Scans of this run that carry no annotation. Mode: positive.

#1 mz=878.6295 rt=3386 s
(822.159,100);(843.058,48);(876.715,35);(613.149,34);(689.320,30);(737.571,28);(595.213,23);(318.097,20);(422.234,18);(754.640,16)

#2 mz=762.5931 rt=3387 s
(184.018,100);(582.670,25);(185.035,9);(584.709,8);(262.326,7);(405.653,7);(600.464,6);(608.276,6);(264.178,5);(524.339,5)

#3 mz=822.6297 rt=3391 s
(183.965,100);(642.610,76);(763.482,39);(660.679,34);(639.604,21);(185.042,11);(630.578,7);(644.806,7);(462.301,6);(804.713,5)

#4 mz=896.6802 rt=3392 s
(809.468,100);(878.344,76);(433.285,55);(564.680,51);(605.766,43);(711.487,36);(851.117,35);(558.618,34);(836.695,29);(837.815,28)

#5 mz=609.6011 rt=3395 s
(551.628,100);(423.494,77);(537.482,69);(591.600,52);(483.193,13);(553.373,12);(383.452,11);(191.087,9);(321.285,9);(185.177,9)

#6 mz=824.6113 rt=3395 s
(183.950,100);(806.705,15);(661.979,9);(662.681,8);(361.098,7);(740.766,7);(644.729,7);(627.582,6);(520.387,6);(726.507,4)

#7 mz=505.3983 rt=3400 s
(266.299,100);(267.305,80);(487.680,28);(226.204,20);(446.337,14);(365.309,10);(444.271,9);(203.204,8);(197.019,8);(489.252,4)

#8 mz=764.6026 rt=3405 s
(184.033,100);(185.036,26);(186.020,11)

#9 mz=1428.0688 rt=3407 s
(752.699,100);(364.432,43);(389.416,32);(974.704,25);(703.299,22);(750.944,18);(1409.984,15);(676.627,14);(1114.061,13);(898.747,12)

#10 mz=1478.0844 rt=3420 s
(776.521,100);(392.255,24);(385.088,22);(364.274,20);(702.854,15);(952.817,11);(295.016,5);(502.130,3);(777.537,3)

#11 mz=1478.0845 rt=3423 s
(776.745,100);(777.602,90);(778.664,75);(392.415,49);(762.711,41);(718.609,35);(775.718,26);(1026.738,19);(714.652,16);(389.275,15)

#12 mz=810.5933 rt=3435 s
(146.982,100);(627.532,62);(605.549,42);(751.523,14);(184.073,14);(264.268,6);(810.598,5);(467.253,5);(265.252,3);(95.085,2)

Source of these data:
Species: Mus musculus
MS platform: LTQ Orbitrap Velos
Extract: MPLEx chloroform/methanol, lipid phase
Method: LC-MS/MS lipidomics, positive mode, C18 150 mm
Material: brain cortex
Treatment: West Nile virus E218A mutant
Strain: C57BL/6J
Time: 6 days
Title: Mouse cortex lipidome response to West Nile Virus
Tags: omics, lipidomics, WNV
